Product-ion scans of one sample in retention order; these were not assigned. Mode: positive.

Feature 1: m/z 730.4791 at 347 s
730.4758:1.00, 728.4995:0.08, 727.9975:0.07, 727.5143:0.01, 727.4448:0.02, 720.0004:0.01, 719.4760:0.01, 385.3731:0.01, 341.3429:0.01, 265.1677:0.01, 254.1445:0.01, 243.1557:0.01, 228.2065:0.01, 227.2023:0.01, 221.1382:0.01, 210.1167:0.01, 199.1245:0.01, 188.1034:0.01, 177.1105:0.03, 166.0882:0.01, 144.0756:0.01, 133.0837:0.02, 97.0975:0.01, 89.0552:0.01, 85.0967:0.01

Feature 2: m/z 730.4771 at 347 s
730.4767:1.00, 728.4992:0.07, 727.9967:0.07, 727.4550:0.03, 720.4783:0.01, 719.9938:0.01, 719.4919:0.02, 697.9557:0.01, 697.4683:0.01, 421.2434:0.01, 377.2148:0.01, 341.3405:0.01, 336.2607:0.01, 314.2418:0.01, 228.2024:0.01, 227.2022:0.01, 221.1353:0.01, 188.1024:0.01, 178.1192:0.01, 177.1093:0.02, 166.0876:0.01, 144.0754:0.01, 133.0836:0.02, 89.0564:0.02, 85.0959:0.01

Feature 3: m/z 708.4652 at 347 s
708.4632:1.00, 706.4865:0.07, 705.9854:0.10, 705.4951:0.01, 705.4447:0.02, 704.5161:0.01, 698.4828:0.01, 697.9785:0.01, 697.4725:0.02, 365.1331:0.01, 265.1618:0.01, 243.1499:0.01, 232.1353:0.01, 227.2017:0.01, 221.1385:0.01, 188.0994:0.01, 177.1100:0.01, 166.0901:0.01, 161.1177:0.01, 155.0996:0.01, 144.0791:0.01, 133.0831:0.03, 131.0675:0.01, 117.0888:0.01, 89.0554:0.03, 87.0402:0.01

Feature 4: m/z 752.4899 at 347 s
752.4888:1.00, 750.9678:0.03, 750.6393:0.01, 750.5101:0.06, 750.4733:0.06, 750.0120:0.08, 749.9656:0.09, 749.5746:0.01, 749.5270:0.02, 749.4631:0.09, 749.4133:0.01, 748.5358:0.01, 741.9958:0.01, 741.4944:0.01, 731.9625:0.01, 720.4918:0.01, 443.2925:0.01, 424.3049:0.01, 380.2827:0.01, 358.7628:0.01, 354.3053:0.01, 232.1244:0.01, 228.2041:0.02, 227.1995:0.05, 221.1373:0.02, 210.1124:0.01, 199.1625:0.01, 188.1055:0.01, 177.1124:0.02, 166.0883:0.01, 133.0826:0.02, 89.0571:0.02

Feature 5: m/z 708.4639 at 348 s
708.4634:1.00, 706.4872:0.06, 705.9848:0.07, 705.4438:0.02, 697.4698:0.01, 377.2167:0.01, 365.1389:0.03, 254.1431:0.01, 232.1357:0.01, 227.1993:0.01, 210.1170:0.01, 199.1290:0.01, 188.1100:0.01, 177.1119:0.01, 166.0885:0.01, 144.0735:0.01, 133.0837:0.02, 117.0864:0.01, 89.0562:0.02, 87.0395:0.01

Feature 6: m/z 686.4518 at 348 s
686.4506:1.00, 684.4729:0.05, 683.9736:0.09, 679.4628:0.01, 675.4578:0.02, 621.4154:0.01, 619.3932:0.01, 563.3811:0.01, 561.3613:0.01, 505.3381:0.02, 503.3208:0.01, 447.2958:0.02, 445.2780:0.01, 389.2496:0.01, 387.2339:0.01, 385.3689:0.01, 331.2146:0.01, 313.2041:0.01, 302.2081:0.01, 291.2157:0.01, 273.1874:0.02, 244.1672:0.03, 243.1562:0.01, 233.1763:0.02, 221.1364:0.01, 215.1445:0.02, 186.1242:0.04, 185.1133:0.01, 177.1112:0.02, 175.1322:0.02, 157.1017:0.02, 133.0853:0.02, 117.0885:0.03, 99.0782:0.01, 89.0570:0.01, 81.0256:0.01

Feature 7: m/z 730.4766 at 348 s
730.4763:1.00, 728.9559:0.02, 728.4954:0.08, 727.9988:0.06, 727.9648:0.06, 727.5407:0.02, 727.4492:0.04, 711.5462:0.01, 697.9727:0.01, 697.4778:0.02, 686.9495:0.01, 593.3403:0.01, 571.8328:0.01, 569.3411:0.01, 452.2809:0.01, 377.2080:0.01, 336.2525:0.01, 296.1736:0.01, 276.1539:0.01, 254.1377:0.01, 227.2004:0.04, 221.1421:0.01, 210.1189:0.01, 188.1027:0.01, 177.1118:0.02, 175.1398:0.01, 166.0866:0.02, 144.0764:0.01, 133.0840:0.04, 89.0559:0.02

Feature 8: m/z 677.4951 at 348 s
675.9689:0.07, 675.4599:0.16, 549.3185:0.07, 483.3560:0.08, 425.3134:0.15, 367.2730:0.10, 366.1412:0.08, 365.1366:0.31, 349.2618:0.07, 338.1122:0.08, 337.1059:0.22, 336.2529:0.07, 291.2189:0.15, 262.1947:0.17, 254.1410:0.07, 233.1753:0.45, 232.1284:0.07, 210.1195:0.08, 204.1533:0.40, 195.1470:0.23, 188.1009:0.18, 177.1070:0.11, 175.1318:1.00, 166.1264:0.27, 166.0884:0.14, 157.1217:0.15, 144.0753:0.10, 137.1050:0.49, 133.0849:0.26, 117.0879:0.74, 115.0716:0.20, 108.0820:0.49, 101.0930:0.16, 99.0763:0.16, 89.0544:0.14, 87.0406:0.13

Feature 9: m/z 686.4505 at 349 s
686.4505:1.00, 684.4731:0.06, 683.9711:0.09, 679.4584:0.02, 675.9663:0.01, 675.4667:0.01, 621.4202:0.01, 563.3751:0.01, 505.3393:0.01, 447.2924:0.02, 389.2528:0.01, 387.2363:0.01, 331.2249:0.01, 313.2003:0.01, 302.2079:0.01, 273.1867:0.03, 272.1792:0.01, 244.1655:0.04, 243.1544:0.01, 235.1599:0.01, 233.1744:0.02, 227.2001:0.01, 221.1382:0.01, 215.1451:0.04, 214.1370:0.01, 186.1227:0.07, 185.1154:0.02, 177.1124:0.02, 175.1315:0.03, 157.1020:0.02, 133.0834:0.03, 117.0868:0.03, 115.0716:0.02, 99.0775:0.01, 89.0546:0.02, 81.0261:0.01

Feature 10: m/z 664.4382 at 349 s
664.4375:1.00, 662.4608:0.05, 661.9577:0.07, 661.4517:0.01, 661.4086:0.01, 654.4519:0.01, 653.9404:0.01, 653.4442:0.02, 353.2990:0.01, 341.3453:0.01, 265.1632:0.01, 221.1373:0.01, 199.1273:0.01, 188.1028:0.01, 177.1104:0.03, 166.0874:0.01, 155.0955:0.01, 146.0927:0.01, 133.0840:0.03, 117.0875:0.01, 89.0552:0.02

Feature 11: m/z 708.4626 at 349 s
708.4622:1.00, 706.9342:0.01, 706.4795:0.05, 706.4351:0.04, 705.9769:0.07, 705.4351:0.05, 697.9758:0.02, 697.4735:0.01, 675.4648:0.02, 652.3446:0.01, 469.3617:0.01, 366.1460:0.01, 365.1388:0.06, 341.2691:0.01, 333.1867:0.02, 331.1703:0.01, 314.2435:0.01, 291.2122:0.01, 283.1754:0.01, 276.1581:0.01, 265.1671:0.01, 254.1438:0.01, 227.2002:0.05, 188.1023:0.02, 177.1104:0.02, 166.0898:0.02, 161.1134:0.01, 133.0850:0.03, 117.0882:0.02, 108.0824:0.02, 101.0900:0.01, 89.0549:0.02

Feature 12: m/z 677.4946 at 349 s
675.5096:0.07, 675.4590:0.21, 367.2683:0.15, 366.1427:0.12, 365.1375:0.51, 349.2570:0.14, 337.1040:0.20, 336.2596:0.11, 320.2422:0.06, 309.2279:0.09, 291.2184:0.15, 262.1973:0.22, 254.1408:0.13, 234.1777:0.10, 233.1744:0.66, 232.1256:0.06, 224.1723:0.07, 204.1552:0.36, 195.1469:0.17, 177.1118:0.06, 176.1369:0.09, 175.1314:1.00, 173.1176:0.17, 166.1263:0.42, 166.0889:0.06, 157.1218:0.14, 137.1044:0.52, 133.0832:0.12, 118.0912:0.12, 117.0880:0.64, 115.0724:0.38, 108.0826:0.59, 101.0928:0.15, 99.0774:0.13, 89.0533:0.08, 87.0394:0.06

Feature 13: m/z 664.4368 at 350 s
664.4367:1.00, 662.4587:0.05, 661.9548:0.05, 661.4747:0.01, 661.4014:0.01, 654.4537:0.01, 653.9513:0.01, 653.4467:0.02, 631.9348:0.01, 631.4233:0.01, 265.1667:0.01, 221.1356:0.01, 210.1189:0.01, 199.1230:0.01, 188.1035:0.01, 177.1096:0.01, 166.0878:0.01, 144.0745:0.01, 133.0840:0.03, 124.0799:0.01, 117.0863:0.01, 89.0555:0.03, 87.0390:0.01

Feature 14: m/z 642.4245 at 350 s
642.4242:1.00, 640.4509:0.04, 639.9495:0.04, 631.9377:0.01, 631.4398:0.02, 625.4727:0.01, 505.2872:0.01, 336.2562:0.01, 265.1657:0.01, 243.1526:0.01, 221.1371:0.01, 210.1127:0.01, 199.1258:0.01, 188.1046:0.01, 177.1107:0.02, 175.1341:0.01, 166.0847:0.01, 155.0979:0.01, 133.0849:0.03, 117.0882:0.02, 115.0725:0.01, 89.0550:0.02, 87.0393:0.01

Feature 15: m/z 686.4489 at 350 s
686.4491:1.00, 684.4626:0.08, 683.9711:0.08, 683.9122:0.02, 683.4283:0.02, 679.4478:0.03, 653.9521:0.02, 621.4174:0.03, 564.3748:0.02, 563.3856:0.02, 505.3426:0.03, 503.3200:0.02, 447.2907:0.03, 445.2758:0.02, 429.2813:0.02, 389.2486:0.03, 387.2351:0.02, 331.2289:0.02, 302.2072:0.03, 273.1878:0.05, 272.1805:0.02, 244.1661:0.07, 243.1546:0.02, 233.1731:0.03, 227.2009:0.02, 215.1437:0.09, 214.1346:0.04, 186.1235:0.07, 185.1166:0.07, 175.1324:0.05, 157.1199:0.03, 133.0845:0.02, 117.0876:0.06, 115.0715:0.05, 99.0771:0.04, 81.0267:0.02

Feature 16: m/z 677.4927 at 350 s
675.4656:0.17, 674.4777:0.11, 425.3099:0.13, 407.3009:0.11, 366.1379:0.23, 365.1359:1.00, 358.2686:0.10, 349.2581:0.17, 338.1037:0.12, 337.1042:0.64, 320.2396:0.11, 309.2306:0.12, 291.2205:0.25, 289.2062:0.11, 283.2646:0.11, 262.1957:0.13, 233.1761:0.59, 231.1589:0.18, 210.1193:0.12, 204.1533:0.70, 195.1517:0.38, 175.1316:0.55, 173.1152:0.12, 166.1249:0.34, 159.1367:0.13, 157.1227:0.23, 137.1057:0.57, 133.0853:0.17, 118.0895:0.11, 117.0881:0.52, 115.0724:0.19, 108.0824:0.48, 101.0914:0.11, 99.0762:0.24, 89.0529:0.10, 87.0427:0.10

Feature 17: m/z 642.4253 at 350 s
642.4245:1.00, 640.4504:0.05, 639.9470:0.06, 639.4130:0.01, 632.4391:0.01, 631.9382:0.01, 631.4296:0.02, 609.4139:0.01, 483.3557:0.01, 309.1872:0.01, 254.1445:0.01, 243.1463:0.01, 233.1736:0.01, 232.1258:0.01, 221.1359:0.01, 199.1236:0.01, 188.1005:0.01, 177.1097:0.03, 175.1321:0.02, 166.0912:0.01, 155.0970:0.01, 137.1009:0.01, 133.0837:0.02, 117.0869:0.01, 108.0828:0.01, 101.0567:0.01, 89.0552:0.03, 87.0401:0.01, 85.0972:0.01

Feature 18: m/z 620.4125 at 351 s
620.4111:1.00, 618.4404:0.02, 617.9284:0.05, 609.9205:0.01, 609.4264:0.02, 558.0157:0.04, 541.0071:0.02, 540.0060:0.13, 494.0035:0.01, 477.9907:0.03, 475.9944:0.03, 457.9888:0.01, 455.9922:0.02, 415.9695:0.02, 413.9808:0.02, 393.9695:0.04, 351.9572:0.02, 349.9668:0.01, 333.9454:0.01, 331.9546:0.03, 329.9609:0.01, 291.9391:0.01, 290.9273:0.02, 289.9426:0.02, 287.9454:0.01, 269.9356:0.01, 267.9391:0.01, 248.9175:0.01, 245.9379:0.01, 243.9395:0.01, 229.9265:0.01, 227.9231:0.01, 221.1395:0.01, 177.1106:0.02, 166.0890:0.01, 133.0838:0.03

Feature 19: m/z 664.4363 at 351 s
664.4349:1.00, 662.4669:0.08, 661.9628:0.08, 661.9204:0.04, 661.4461:0.01, 661.3954:0.02, 654.4354:0.01, 653.9467:0.01, 643.5799:0.02, 634.8757:0.01, 632.9343:0.01, 632.4600:0.01, 598.3964:0.01, 552.3569:0.01, 336.2657:0.01, 298.6759:0.01, 292.2175:0.01, 291.2106:0.01, 262.2014:0.01, 261.1336:0.01, 233.1762:0.02, 221.1367:0.01, 204.1543:0.01, 199.1236:0.01, 193.1125:0.01, 175.1298:0.04, 166.1254:0.04, 166.0901:0.02, 144.0747:0.01, 133.0800:0.02, 124.0774:0.01, 117.0882:0.05, 108.0843:0.01, 89.0556:0.01, 88.0460:0.01, 87.0399:0.03

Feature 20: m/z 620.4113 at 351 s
620.4111:1.00, 618.4327:0.05, 617.9315:0.04, 617.4801:0.01, 617.4419:0.01, 609.9180:0.01, 609.4200:0.01, 587.4136:0.01, 558.0151:0.06, 541.0084:0.01, 540.0056:0.13, 496.0015:0.01, 477.9901:0.04, 475.9941:0.03, 455.9887:0.03, 415.9697:0.02, 413.9786:0.03, 393.9714:0.03, 351.9588:0.02, 331.9538:0.03, 329.9581:0.01, 311.9463:0.01, 290.9304:0.01, 289.9449:0.02, 287.9468:0.02, 274.9328:0.01, 269.9379:0.01, 267.9401:0.01, 254.1402:0.01, 246.9183:0.01, 245.9354:0.02, 229.9218:0.01, 199.1211:0.01, 177.1108:0.01, 133.0836:0.02, 89.0560:0.02

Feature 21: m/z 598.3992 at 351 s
598.3985:1.00, 596.4251:0.03, 595.9208:0.03, 595.4814:0.01, 595.4174:0.01, 587.9073:0.01, 587.4045:0.01, 253.2857:0.01, 243.1550:0.01, 221.1378:0.01, 188.1007:0.01, 177.1116:0.03, 166.0832:0.01, 155.0971:0.01, 146.0898:0.01, 133.0848:0.02, 124.0750:0.01, 89.0572:0.03

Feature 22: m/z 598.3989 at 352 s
598.3979:1.00, 596.8948:0.01, 596.4205:0.02, 595.9189:0.04, 595.4373:0.01, 587.9099:0.01, 587.4041:0.02, 569.3135:0.01, 565.8932:0.01, 565.3904:0.01, 472.2926:0.01, 385.2442:0.01, 358.2656:0.01, 276.1525:0.01, 254.1422:0.01, 188.0997:0.01, 177.1106:0.02, 155.0985:0.01, 146.0933:0.01, 144.0770:0.01, 133.0834:0.02, 102.0656:0.01, 89.0554:0.02

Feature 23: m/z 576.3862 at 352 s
576.3854:1.00, 574.4514:0.01, 574.4084:0.01, 573.9086:0.02, 569.3259:0.01, 565.8892:0.01, 565.4002:0.02, 555.3081:0.01, 439.2564:0.01, 405.3487:0.01, 337.1022:0.01, 279.2311:0.01, 277.2164:0.01, 265.1622:0.01, 261.1133:0.01, 248.2444:0.01, 243.1503:0.01, 232.1272:0.01, 221.1384:0.01, 177.1112:0.03, 175.0958:0.01, 166.0872:0.01, 155.1013:0.01, 133.0840:0.02, 124.0783:0.01, 99.1128:0.01, 97.0989:0.01, 89.0555:0.02, 83.0817:0.01

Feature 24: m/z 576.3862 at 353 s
576.3855:1.00, 574.4334:0.02, 574.4008:0.01, 573.9051:0.02, 573.4111:0.01, 566.3964:0.01, 565.8914:0.01, 565.3952:0.02, 558.4538:0.01, 557.4601:0.01, 495.2940:0.01, 439.2567:0.01, 365.1499:0.01, 337.1030:0.02, 320.1795:0.01, 302.2105:0.01, 299.2598:0.01, 295.2226:0.03, 263.2340:0.01, 254.1390:0.02, 249.2214:0.01, 232.1327:0.01, 221.1400:0.02, 210.1162:0.02, 188.1007:0.01, 177.1118:0.03, 173.1156:0.01, 155.1004:0.01, 147.1151:0.01, 133.0875:0.02, 127.1437:0.01, 99.0754:0.01, 89.0557:0.05, 85.0966:0.01

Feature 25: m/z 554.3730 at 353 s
554.3718:1.00, 552.6407:0.02, 552.4178:0.01, 551.6321:0.15, 551.4151:0.01, 551.3754:0.01, 551.3028:0.01, 550.6311:0.02, 544.3939:0.01, 543.8886:0.01, 543.3846:0.01, 534.4680:0.01, 519.3873:0.01, 443.2915:0.01, 302.2209:0.01, 295.2282:0.01, 288.1758:0.01, 277.2150:0.04, 265.1598:0.01, 249.2231:0.01, 243.1568:0.01, 239.2429:0.01, 232.1286:0.01, 221.1361:0.01, 199.1248:0.01, 195.1339:0.01, 188.1031:0.02, 177.1098:0.02, 155.0982:0.01, 144.0737:0.02, 133.0830:0.04, 123.1125:0.01, 102.0657:0.02, 89.0559:0.03, 87.0407:0.01

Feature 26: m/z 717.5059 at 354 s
715.5031:0.43, 713.4713:0.11, 680.4589:0.15, 679.4549:0.32, 622.4271:0.13, 621.4218:0.27, 619.4072:0.13, 564.3847:0.13, 563.3796:0.20, 505.3419:0.27, 487.3383:0.11, 447.2951:0.20, 390.2517:0.11, 389.2532:0.31, 371.2380:0.10, 331.2119:0.27, 313.2008:0.10, 302.2069:0.34, 291.2179:0.25, 274.1890:0.10, 273.1890:0.22, 244.1644:0.43, 234.1739:0.10, 233.1770:0.26, 215.1450:0.63, 206.1377:0.24, 186.1236:1.00, 185.1156:0.20, 175.1303:0.26, 157.1020:0.41, 117.0881:0.50, 115.0735:0.19, 101.0927:0.16, 99.0787:0.22, 87.0403:0.10, 81.0281:0.21

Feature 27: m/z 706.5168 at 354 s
704.5366:0.18, 704.4390:0.07, 703.9619:0.10, 703.5304:0.15, 703.4489:0.22, 702.9567:0.40, 702.4541:0.20, 541.3949:0.07, 521.3772:0.07, 484.3693:0.09, 425.3155:0.15, 407.2989:0.09, 367.2704:0.10, 365.1369:0.28, 349.2625:0.12, 337.1087:0.15, 291.7162:0.10, 291.2146:0.36, 289.2023:0.09, 262.1956:0.28, 234.1755:0.12, 233.1737:0.94, 224.1643:0.07, 204.1535:0.71, 195.1474:0.23, 175.1326:0.83, 173.1154:0.07, 166.1245:0.40, 157.1197:0.10, 137.1039:0.31, 117.0877:1.00, 115.0713:0.30, 108.0827:0.76, 101.0939:0.09, 99.0744:0.24, 87.0415:0.08

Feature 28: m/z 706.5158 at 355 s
703.5309:0.11, 703.4602:0.09, 702.9601:0.09, 483.3512:0.06, 465.3445:0.08, 425.3102:0.07, 407.2992:0.08, 367.2719:0.12, 349.2610:0.17, 320.2375:0.12, 291.7171:0.15, 291.2197:0.45, 289.2007:0.09, 282.2138:0.07, 262.1959:0.42, 253.1861:0.06, 251.1814:0.08, 233.1745:1.00, 224.1685:0.15, 215.1611:0.06, 204.1523:0.53, 195.1498:0.21, 176.1366:0.07, 175.1321:0.92, 166.1255:0.48, 159.1382:0.12, 157.1201:0.07, 146.1094:0.15, 137.1050:0.67, 117.0877:0.69, 115.0719:0.36, 109.0907:0.05, 108.0823:0.76, 101.0928:0.18, 99.0761:0.14, 87.0396:0.19

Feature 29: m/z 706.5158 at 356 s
704.5358:0.05, 703.5299:0.08, 703.4628:0.05, 599.4323:0.07, 541.3985:0.06, 483.3507:0.14, 425.3115:0.08, 407.3033:0.05, 367.2681:0.12, 349.2553:0.10, 321.2402:0.08, 320.7408:0.07, 320.2373:0.15, 309.2287:0.05, 291.7183:0.08, 291.2165:0.49, 262.1951:0.46, 234.1805:0.07, 233.1741:0.82, 224.1698:0.06, 204.1532:0.50, 195.1488:0.21, 176.1353:0.08, 175.1315:1.00, 166.1261:0.43, 159.1388:0.09, 157.1215:0.24, 137.1046:0.81, 133.0852:0.07, 117.0874:0.79, 115.0720:0.29, 108.0823:0.69, 101.0936:0.11, 100.0802:0.05, 99.0771:0.26, 87.0406:0.23

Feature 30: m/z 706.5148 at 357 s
703.5358:0.08, 702.9415:0.06, 541.3873:0.05, 484.3625:0.04, 483.3512:0.08, 425.3160:0.04, 407.2989:0.07, 368.2737:0.05, 367.2670:0.17, 349.2592:0.09, 309.2272:0.12, 292.2195:0.05, 291.7208:0.04, 291.2177:0.42, 290.2036:0.04, 262.1968:0.32, 253.1935:0.05, 234.1720:0.05, 233.1747:0.81, 231.1568:0.08, 204.1541:0.52, 195.1476:0.08, 175.1317:1.00, 173.1158:0.10, 166.1255:0.33, 159.1402:0.13, 157.1212:0.14, 137.1039:0.47, 118.0883:0.05, 117.0879:0.77, 115.0730:0.29, 108.0818:0.44, 101.0925:0.16, 99.0776:0.22, 87.0392:0.25, 79.0598:0.04

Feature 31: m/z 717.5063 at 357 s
715.5305:0.30, 713.9807:0.13, 679.4646:0.26, 677.4430:0.13, 622.4333:0.13, 621.4166:0.30, 563.3751:0.35, 506.3379:0.20, 505.3321:0.41, 503.3250:0.16, 448.2977:0.23, 447.2931:0.53, 445.2761:0.21, 389.2513:0.43, 387.2354:0.24, 331.7250:0.13, 331.2358:0.13, 331.2096:0.14, 313.2007:0.14, 302.2080:0.59, 273.1861:0.52, 244.1663:0.57, 243.1584:0.20, 235.1660:0.17, 233.1736:0.43, 215.1460:0.94, 214.1376:0.25, 206.1408:0.23, 186.1229:1.00, 185.1156:0.27, 175.1315:0.59, 159.1347:0.16, 157.1011:0.56, 117.0882:0.88, 115.0730:0.42, 99.0772:0.22

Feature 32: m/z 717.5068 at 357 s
715.5290:0.18, 714.9802:0.12, 714.4749:0.17, 713.9735:0.22, 680.4656:0.12, 679.4620:0.24, 621.4164:0.25, 564.3737:0.11, 563.3768:0.30, 505.3342:0.34, 503.3159:0.14, 447.2917:0.31, 445.2768:0.17, 389.2525:0.40, 331.2216:0.28, 313.1975:0.13, 302.7055:0.17, 302.2073:0.35, 273.1874:0.59, 272.1776:0.13, 244.1646:0.47, 243.1575:0.16, 233.1744:0.41, 215.1437:0.79, 214.1338:0.18, 206.1396:0.22, 186.1234:1.00, 185.1156:0.35, 175.1321:0.45, 173.1178:0.13, 157.1187:0.29, 157.1024:0.27, 117.0878:0.62, 115.0737:0.29, 99.0763:0.25, 81.0263:0.23

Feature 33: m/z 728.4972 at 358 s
728.4967:1.00, 726.9793:0.02, 726.5704:0.01, 726.5202:0.04, 726.3969:0.02, 726.0048:0.01, 725.5641:0.02, 725.4895:0.02, 725.1888:0.01, 724.9663:0.02, 724.4636:0.01, 694.9438:0.01, 694.3358:0.01, 621.4209:0.02, 505.3413:0.01, 447.2990:0.01, 445.2889:0.01, 412.3570:0.01, 411.3482:0.03, 390.3717:0.02, 389.3626:0.09, 331.2279:0.02, 330.2229:0.01, 313.3069:0.02, 302.2072:0.03, 255.2666:0.02, 244.1687:0.02, 233.1760:0.01, 214.1403:0.01, 197.2283:0.02, 173.1142:0.01, 127.1464:0.01, 117.0852:0.01, 115.0695:0.01, 99.1141:0.02

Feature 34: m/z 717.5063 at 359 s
715.5163:0.29, 714.9862:0.16, 714.4700:0.46, 713.9732:1.00, 713.4709:0.34, 677.4390:0.16, 621.4195:0.33, 563.3742:0.38, 561.3651:0.16, 505.3379:0.33, 503.3175:0.23, 447.2944:0.30, 389.2544:0.30, 387.2441:0.25, 371.2397:0.18, 331.2238:0.23, 302.7152:0.27, 302.2077:0.21, 291.2165:0.15, 273.1884:0.32, 272.1784:0.34, 244.1639:0.41, 243.1580:0.18, 233.1758:0.21, 215.1444:0.42, 214.1356:0.25, 186.1227:0.77, 185.1142:0.28, 175.1311:0.43, 157.1028:0.48, 156.0939:0.15, 117.0878:0.33, 115.0699:0.28, 101.0927:0.18, 99.0753:0.35, 87.0382:0.21

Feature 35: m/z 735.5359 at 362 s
733.5426:1.00, 732.5280:0.04, 732.4738:0.04, 541.3827:0.06, 483.3485:0.10, 425.3127:0.05, 421.2315:0.06, 367.2665:0.09, 349.2601:0.12, 337.1001:0.05, 320.2321:0.07, 310.2253:0.04, 309.2291:0.08, 291.7199:0.07, 291.2148:0.13, 291.1899:0.08, 262.1904:0.18, 234.1771:0.04, 233.1746:0.45, 231.1577:0.06, 224.1714:0.04, 215.1643:0.08, 204.1530:0.34, 195.1467:0.12, 175.1325:0.61, 166.1237:0.07, 157.1214:0.10, 146.1083:0.05, 145.1246:0.15, 137.1046:0.23, 117.0879:0.47, 115.0737:0.24, 108.0833:0.37, 101.0927:0.07, 99.0768:0.13, 87.0387:0.06

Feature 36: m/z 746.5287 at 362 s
746.5337:0.18, 744.5700:0.30, 743.6310:0.20, 743.5588:0.84, 742.5580:0.13, 737.5007:0.28, 679.4643:0.22, 622.4131:0.13, 621.4142:0.22, 563.3811:0.38, 561.3566:0.21, 505.3329:0.40, 447.2928:0.34, 418.2920:0.13, 390.2581:0.21, 389.2522:0.25, 360.2458:0.18, 349.2549:0.13, 331.2067:0.15, 302.2079:0.48, 273.1869:0.83, 267.1643:0.13, 244.1637:0.67, 243.1543:0.24, 235.1606:0.23, 233.1711:0.24, 215.1443:0.62, 206.1404:0.19, 186.1239:1.00, 175.1311:0.63, 157.1201:0.22, 157.1012:0.52, 117.0865:0.62, 115.0721:0.28, 99.0755:0.30, 81.0287:0.16

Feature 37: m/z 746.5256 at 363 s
744.5653:0.14, 743.5612:0.22, 742.9865:0.09, 738.5047:0.09, 737.5052:0.09, 679.4627:0.20, 621.4163:0.21, 563.3763:0.24, 505.3365:0.31, 503.3172:0.09, 476.3385:0.09, 447.2938:0.30, 445.2795:0.10, 389.2560:0.34, 371.2419:0.11, 331.7382:0.09, 331.2330:0.16, 302.7129:0.15, 302.2070:0.25, 293.2072:0.09, 273.1862:0.43, 244.1647:0.48, 233.1745:0.31, 215.1441:0.84, 214.1360:0.24, 206.1404:0.09, 186.1225:1.00, 185.1128:0.16, 175.1305:0.51, 157.1196:0.22, 157.1008:0.24, 117.0872:0.53, 115.0709:0.17, 101.0939:0.13, 99.0776:0.11, 81.0271:0.14

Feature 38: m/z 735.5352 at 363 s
733.5380:0.42, 732.4595:0.07, 483.3586:0.09, 425.3095:0.11, 407.3022:0.12, 367.2546:0.06, 349.7676:0.07, 349.2640:0.08, 347.2411:0.06, 337.1072:0.14, 320.7394:0.13, 291.2157:0.46, 262.1968:0.21, 253.1891:0.06, 234.1749:0.08, 233.1753:0.68, 231.1615:0.10, 224.1711:0.07, 217.1800:0.07, 204.1530:0.53, 199.1693:0.08, 195.1481:0.16, 175.1320:1.00, 173.1182:0.07, 166.1276:0.27, 159.1369:0.07, 158.1212:0.06, 157.1215:0.38, 146.1100:0.09, 137.1060:0.32, 117.0879:0.91, 115.0751:0.24, 108.0832:0.50, 101.0915:0.10, 99.0748:0.19, 87.0417:0.13

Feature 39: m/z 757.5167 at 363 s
757.5175:1.00, 755.5591:0.05, 755.0507:0.04, 754.5146:0.02, 754.4808:0.01, 753.4953:0.01, 747.0331:0.01, 652.4187:0.01, 578.5057:0.01, 530.9019:0.01, 505.3313:0.01, 457.3143:0.01, 447.2971:0.01, 445.2295:0.01, 412.3428:0.01, 338.0978:0.01, 337.1051:0.01, 329.2026:0.01, 283.2697:0.01, 262.1949:0.01, 245.1723:0.01, 233.1760:0.02, 215.1461:0.01, 206.7760:0.01, 203.1431:0.01, 191.1585:0.01, 186.1248:0.03, 175.1341:0.01, 163.1015:0.01, 157.1037:0.02, 101.0951:0.01, 89.0555:0.01

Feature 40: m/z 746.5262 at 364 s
737.5062:0.17, 679.4581:0.40, 677.4414:0.12, 621.4175:0.27, 619.4035:0.13, 564.3818:0.15, 563.3754:0.23, 561.3615:0.16, 505.3343:0.40, 503.3195:0.16, 447.2914:0.52, 445.2770:0.16, 389.2515:0.27, 387.2345:0.13, 360.2484:0.19, 331.2246:0.18, 313.1981:0.13, 302.7118:0.23, 302.2079:0.25, 291.2223:0.15, 273.1881:0.67, 244.1644:0.72, 233.1736:0.34, 215.1454:1.00, 214.1347:0.12, 206.1385:0.20, 186.1225:0.69, 185.1154:0.14, 175.1316:0.54, 157.1192:0.26, 157.1028:0.21, 117.0884:0.59, 115.0729:0.22, 101.0933:0.23, 99.0788:0.27, 81.0260:0.12

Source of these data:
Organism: Homo sapiens
Instrument: maXis
Material: skin
Clinical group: healthy
Project: DrugMetabolism
